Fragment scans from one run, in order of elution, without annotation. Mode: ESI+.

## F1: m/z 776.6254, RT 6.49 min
(184.074,194), (591.531,338), (635.535,53), (718.572,999)

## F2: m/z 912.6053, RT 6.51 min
(184.073,109), (718.572,999)

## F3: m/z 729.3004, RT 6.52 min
(184.082,27), (263.252,32), (284.292,135), (285.250,371), (313.272,106), (339.290,74), (523.462,572), (548.537,866), (549.547,187), (566.547,999), (567.556,541), (705.587,266), (710.582,107)

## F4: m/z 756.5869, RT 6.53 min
(146.981,138), (441.237,39), (551.501,310), (573.482,667), (697.475,999), (738.580,46), (754.124,33)

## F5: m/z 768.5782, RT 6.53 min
(184.073,154), (339.289,39), (340.292,52), (341.294,28), (579.534,286), (625.517,110), (626.517,202), (627.523,999)

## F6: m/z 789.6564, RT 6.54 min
(184.073,219), (603.533,99), (604.536,999), (605.547,28), (731.603,854), (789.648,55)

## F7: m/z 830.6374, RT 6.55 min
(184.072,158), (743.480,24), (772.579,999), (830.641,297)

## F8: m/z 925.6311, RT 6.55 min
(184.074,190), (731.600,999), (790.638,27), (791.648,21), (793.649,36), (890.635,22), (891.628,22), (925.625,132)

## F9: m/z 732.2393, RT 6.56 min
(125.000,37), (184.073,999), (713.594,32)

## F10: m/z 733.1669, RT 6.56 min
(125.000,40), (184.073,999), (185.076,160), (714.596,32)

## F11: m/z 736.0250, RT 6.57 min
(86.098,35), (125.000,65), (184.073,999), (185.076,309), (733.213,51)

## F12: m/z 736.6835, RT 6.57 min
(86.098,22), (125.000,49), (184.073,999), (185.076,493), (186.078,235), (339.290,84), (398.245,41), (595.505,32), (734.208,70)

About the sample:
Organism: Mus musculus
Run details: material: Sciatic Nerve; health: control; method: positive ion mode; genotype: db/m control
Data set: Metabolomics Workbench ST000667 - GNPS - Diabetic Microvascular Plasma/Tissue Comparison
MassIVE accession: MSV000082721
